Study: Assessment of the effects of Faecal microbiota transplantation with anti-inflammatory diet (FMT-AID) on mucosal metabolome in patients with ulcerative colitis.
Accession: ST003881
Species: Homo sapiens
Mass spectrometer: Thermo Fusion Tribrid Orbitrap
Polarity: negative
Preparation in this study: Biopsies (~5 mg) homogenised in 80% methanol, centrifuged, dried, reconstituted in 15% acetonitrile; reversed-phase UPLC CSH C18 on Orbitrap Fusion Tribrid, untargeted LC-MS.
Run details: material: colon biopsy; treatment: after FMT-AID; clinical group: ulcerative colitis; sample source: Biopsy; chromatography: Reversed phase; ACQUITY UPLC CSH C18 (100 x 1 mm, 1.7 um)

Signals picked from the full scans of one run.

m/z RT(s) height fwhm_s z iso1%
325.5375 424 4.9e4 149 - -
213.9153 424 2.0e4 126 - -
502.1196 424 2.0e4 19 - -
262.9122 424 1.8e4 197 - -
661.8728 426 9.6e4 9 2 76
164.0354 426 2.9e4 53 - -
203.0927 426 2.1e4 14 - -
115.9183 426 1.9e4 55 - -
445.0837 426 1.7e4 45 - -
83.9308 426 1.4e4 123 - -
85.9465 426 1.2e4 93 - -
240.0519 426 1.1e4 19 - -
784.4967 428 2.9e4 7 1 45
116.9310 428 2.7e4 5 - -
324.5298 428 2.3e4 142 - -
488.1725 428 2.1e4 10 - -
126.0196 428 1.2e4 33 - -
327.0730 430 1.5e5 23 1 16
154.0146 430 1.2e5 10 - -
638.3233 430 3.5e4 9 - -
358.1994 430 2.1e4 9 - -
330.2042 430 1.9e4 10 - -
273.0922 430 1.8e4 7 - -
114.9899 430 1.7e4 41 - -
259.1306 430 1.7e4 14 - -
669.3815 430 1.5e4 7 - -
395.0606 430 1.5e4 21 - -
125.0244 430 1.0e4 38 - -
615.3485 431 5.3e4 9 - -
652.2963 431 2.4e4 10 - -
363.1205 433 4.0e4 7 - -
177.9032 433 3.4e4 131 - -
180.0667 433 1.3e4 57 - -
224.0567 435 6.2e4 48 - -
394.1628 435 5.4e4 12 - -
151.0401 435 3.4e4 24 - -
241.1196 436 1.3e5 9 - -
357.0899 436 1.4e4 59 - -
586.2530 438 1.8e5 7 2 62
373.2100 438 8.5e4 10 1 21
256.0765 438 7.8e4 12 - -
356.1471 438 3.3e4 14 - -
243.8902 438 1.3e4 117 - -
692.8542 440 6.1e4 7 2 70
517.1986 440 4.4e4 9 1 41
166.0227 440 4.0e4 67 - -
694.8228 440 3.9e4 7 2 67
233.0070 440 3.6e4 12 - -
496.2174 440 2.0e4 12 - -
257.0071 440 1.8e4 244 - -
288.9371 440 1.0e4 105 - -
528.2299 442 5.3e4 9 - -
324.0587 442 4.3e4 26 - -
257.1035 442 3.0e4 7 - -
653.3168 442 2.5e4 7 - -
256.9556 442 2.2e4 109 - -
406.1364 442 1.5e4 159 - -
504.2299 442 1.4e4 7 - -
193.0381 442 1.0e4 24 - -
696.3591 443 8.1e4 10 1 41
293.9716 443 3.3e4 45 - -
213.9940 443 2.6e4 14 - -
276.9688 443 2.1e4 46 - -
216.0491 443 2.0e4 7 - -
225.0079 443 1.6e4 14 - -
194.0408 443 1.2e4 43 - -
199.0589 445 4.1e4 10 - -
172.0404 445 3.4e4 21 - -
731.8340 445 3.2e4 43 2 71
161.0818 445 1.0e4 7 - -
262.0337 447 1.1e5 50 1 11
495.2107 447 6.5e4 10 - -
146.9234 447 4.8e4 34 - -
204.0667 447 3.0e4 14 - -
197.8080 447 2.9e4 21 - -
528.2688 447 2.5e4 9 - -
241.0655 447 2.4e4 17 - -
556.2637 447 2.3e4 7 - -
252.0049 447 2.2e4 45 - -
865.4444 447 1.5e4 7 - -
194.0511 447 1.2e4 9 - -
279.0239 449 1.1e5 48 1 10
150.0560 449 8.1e4 50 - -
293.1147 449 2.7e4 12 - -
148.9498 449 2.5e4 124 - -
338.9692 449 2.4e4 48 - -
277.1561 449 2.2e4 10 - -
92.9280 449 2.2e4 183 - -
142.9290 449 2.1e4 196 - -
167.0350 449 1.4e4 9 - -
299.9248 449 1.2e4 164 - -
309.1026 449 1.0e4 27 - -
856.8792 450 1.1e5 7 2 79
754.8441 450 4.2e4 7 2 86
330.0214 450 2.0e4 36 - -
248.9739 450 1.3e4 33 - -
238.9132 450 1.3e4 112 - -
223.9088 450 1.2e4 95 - -
744.3917 452 4.8e4 10 1 39
803.3989 452 1.9e4 10 - -
